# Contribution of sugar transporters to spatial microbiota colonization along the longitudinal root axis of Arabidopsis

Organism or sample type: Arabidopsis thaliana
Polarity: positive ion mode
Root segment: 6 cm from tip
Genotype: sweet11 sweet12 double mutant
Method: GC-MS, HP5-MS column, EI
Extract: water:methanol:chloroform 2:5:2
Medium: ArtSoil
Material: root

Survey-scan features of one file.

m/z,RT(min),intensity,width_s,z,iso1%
117.0,11.11,2.8e4,2,1,14
139.1,11.11,2.4e4,2,1,15
231.1,11.11,1.9e4,2,1,18
125.1,11.11,1.8e4,2,-,-
127.0,11.11,1.7e4,3,1,17
111.1,11.11,1.7e4,2,1,12
129.0,11.11,1.2e4,2,-,-
109.1,11.11,9.4e3,2,-,-
96.1,11.11,8.1e3,2,-,-
132.0,11.11,7.3e3,2,-,-
215.1,11.11,4.2e4,2,-,-
143.0,11.11,4.0e4,2,1,15
213.1,11.11,1.8e4,2,-,-
229.1,11.11,1.1e4,2,1,27
72.1,11.11,7.7e3,2,-,-
176.1,11.23,1.2e4,2,1,18
217.1,11.23,9.2e3,2,-,-
218.1,11.24,1.4e4,2,-,-
100.1,11.24,1.1e4,2,-,-
232.1,11.25,7.5e4,2,1,21
73.1,11.25,5.5e4,4,1,12
156.1,11.27,1.5e5,2,1,14
258.1,11.27,1.8e4,2,1,25
230.1,11.27,1.4e4,2,1,22
174.1,11.33,1.2e5,2,1,19
304.1,11.33,3.7e4,2,1,30
86.0,11.33,8.2e3,2,-,-
97.1,11.39,3.6e4,2,1,10
229.1,11.39,1.8e4,2,1,19
231.1,11.39,1.6e4,2,1,18
157.0,11.39,1.4e4,2,1,20
83.1,11.39,1.4e4,2,-,-
111.1,11.39,1.2e4,2,1,12
173.1,11.39,4.9e4,2,1,19
155.1,11.39,3.5e4,2,1,15
117.0,11.39,2.4e4,2,1,12
159.1,11.39,1.6e4,2,1,16
245.1,11.39,1.6e4,2,1,24
213.1,11.39,1.3e4,2,1,19
115.1,11.39,1.0e4,2,-,-
139.1,11.39,9.2e3,2,1,16
143.0,11.39,8.4e3,2,-,-
314.1,11.40,1.2e4,2,1,28
66.0,11.43,9.6e3,211,-,-
134.0,11.46,1.3e4,80,-,-
263.2,11.46,4.5e4,2,1,24
239.0,11.51,2.5e4,1,1,21
342.1,11.51,1.5e4,1,1,34
221.1,11.62,2.1e4,2,1,27
207.0,11.63,7.7e3,3,1,23
217.1,11.69,1.1e4,2,1,22
363.1,11.79,1.8e4,2,1,19
383.2,11.79,1.9e4,2,1,32
130.0,11.79,1.1e4,27,-,-
148.1,11.80,1.8e5,2,1,17
174.1,11.80,7.4e4,2,1,14
133.0,11.80,1.5e4,2,-,-
250.1,11.81,7.5e3,2,1,22
342.1,12.04,6.1e4,2,1,30
239.0,12.04,4.2e4,1,1,23
246.1,12.18,4.4e4,2,1,21
156.1,12.18,8.4e3,2,-,-
128.1,12.18,9.3e3,2,-,-
262.1,12.23,7.4e3,2,1,25
218.1,12.27,1.5e4,2,-,-
192.1,12.28,1.1e4,2,-,-
174.1,12.35,1.6e4,2,1,20
117.0,12.38,8.2e3,2,-,-
355.1,12.50,1.3e4,2,1,37
231.1,12.67,1.6e4,2,1,24
141.1,12.67,1.1e4,2,-,-
116.1,12.67,1.7e4,2,-,-
132.1,12.67,9.9e3,2,-,-
188.1,12.67,8.5e3,2,-,-
103.0,12.82,1.2e4,3,1,15
217.1,12.82,1.1e4,3,1,22
268.1,12.90,1.0e4,2,1,24
277.2,12.91,3.2e4,2,1,24
292.2,12.92,1.5e4,2,1,28
97.1,12.96,1.7e4,2,-,-
100.1,13.02,1.2e4,2,-,-
217.1,13.04,3.2e4,1,1,19
204.1,13.04,3.1e4,2,1,21
333.1,13.04,7.8e3,2,-,-
221.1,13.07,9.3e3,2,-,-
197.1,13.13,9.8e3,6,1,18
117.0,13.25,2.2e4,2,1,14
317.1,13.25,9.1e3,2,1,35
227.1,13.25,8.7e3,1,1,27
229.1,13.25,7.2e3,2,-,-
217.1,13.26,1.7e5,2,1,26
73.1,13.26,1.2e5,2,1,10
205.1,13.26,8.5e4,2,1,20
319.1,13.26,7.4e4,2,1,30
103.1,13.26,6.1e4,2,1,11
307.1,13.26,5.1e4,2,1,31
129.1,13.26,4.1e4,2,-,-
189.0,13.26,3.3e4,2,1,23
204.1,13.26,3.1e4,2,-,-
133.0,13.26,1.7e4,2,-,-
203.1,13.26,1.6e4,2,-,-
191.1,13.26,1.6e4,2,1,21
277.1,13.26,1.5e4,2,1,30
157.0,13.26,8.5e3,2,-,-
332.1,13.26,1.3e4,2,1,37
243.1,13.26,1.2e4,2,1,24
155.0,13.26,8.5e3,3,-,-
117.0,13.43,1.9e4,3,1,15
116.0,13.43,1.0e4,2,-,-
217.1,13.52,1.6e4,2,-,-
333.1,13.52,8.5e3,2,-,-
205.1,13.52,1.4e4,2,1,22
299.0,13.53,1.5e4,2,1,26
357.1,13.53,1.3e4,2,1,36
156.1,13.56,5.2e4,2,1,17
203.1,13.56,7.6e3,2,-,-
155.1,13.56,3.2e4,2,-,-
245.1,13.56,1.6e4,2,1,25
73.1,13.57,5.2e4,6,-,-
217.1,13.58,8.7e4,2,1,26
232.1,13.58,8.6e3,2,-,-
450.2,13.58,7.8e3,1,1,41
295.1,13.69,9.7e3,2,1,30
204.1,13.97,1.6e4,2,1,24
191.1,13.97,7.9e3,2,-,-
273.1,14.01,3.5e4,2,1,23
363.1,14.01,8.1e3,2,1,30
347.1,14.01,9.8e3,2,1,33
375.1,14.01,8.3e3,2,1,31
160.1,14.08,8.6e3,2,1,21
258.2,14.08,4.8e4,2,1,21
117.0,14.08,1.4e4,3,-,-
285.2,14.09,1.3e4,2,1,23
118.1,14.10,1.3e4,3,-,-
224.1,14.10,1.0e4,3,1,21
209.1,14.10,1.2e4,3,1,19
245.1,14.35,1.7e4,4,-,-
221.1,14.39,7.7e3,2,1,23
103.0,14.53,1.5e4,3,1,15
217.1,14.53,1.8e4,3,1,26
307.1,14.53,1.2e4,2,1,32
205.1,14.59,1.2e4,2,1,25
275.1,14.59,7.4e3,2,1,31
217.1,14.59,2.2e4,3,1,22
73.1,14.60,9.4e4,2,1,11
331.1,14.60,9.1e4,2,1,32
188.1,14.60,3.3e4,2,-,-
187.1,14.60,2.5e4,2,-,-
189.1,14.60,2.0e4,2,-,-
261.1,14.60,1.3e4,2,1,31
171.1,14.60,1.3e4,2,-,-
146.1,14.60,1.0e4,2,-,-
130.0,14.60,8.0e3,2,-,-
173.0,14.60,7.4e3,2,-,-
431.2,14.60,2.5e4,2,1,43
446.2,14.60,2.4e4,2,1,40
243.1,14.60,2.2e4,2,1,23
100.0,14.60,2.1e4,2,-,-
201.1,14.60,1.3e4,2,-,-
316.1,14.60,9.9e3,2,-,-
357.1,14.60,8.6e3,2,-,-
307.2,14.61,1.2e4,2,1,32
518.3,14.64,8.1e3,2,1,42
191.1,14.68,1.3e4,3,1,20
116.0,14.75,7.9e3,2,-,-
344.1,14.75,7.6e3,2,-,-
205.1,14.75,8.3e5,2,1,20
73.1,14.75,6.4e5,2,1,9
147.1,14.75,5.8e5,3,1,16
160.1,14.75,4.3e5,2,1,18
217.1,14.75,3.7e5,2,1,22
103.1,14.75,1.5e5,2,1,10
157.1,14.75,1.4e5,2,1,19
129.1,14.75,1.2e5,2,-,-
117.0,14.75,1.0e5,2,1,11
189.1,14.75,8.8e4,2,-,-
133.0,14.75,8.2e4,2,1,17
305.1,14.75,4.3e4,2,-,-
131.0,14.75,3.3e4,3,-,-
230.1,14.75,3.1e4,2,-,-
130.1,14.75,2.7e4,2,-,-
201.1,14.75,2.7e4,2,-,-
216.1,14.75,2.5e4,2,-,-
190.1,14.75,2.3e4,2,-,-
221.1,14.75,2.2e4,2,1,24
163.0,14.75,2.0e4,2,1,16
365.2,14.75,1.8e4,2,-,-
100.0,14.75,1.6e4,2,-,-
244.1,14.75,1.5e4,2,-,-
101.0,14.75,1.4e4,2,-,-
300.1,14.75,1.4e4,2,1,30
175.0,14.75,1.1e4,2,-,-
210.1,14.75,1.1e4,2,1,17
114.0,14.75,1.0e4,2,-,-
186.1,14.75,9.0e3,2,-,-
145.0,14.75,8.9e3,2,-,-
83.0,14.75,8.6e3,2,-,-
215.1,14.75,8.4e3,2,-,-
142.0,14.75,8.3e3,2,-,-
466.2,14.75,8.2e3,2,1,38
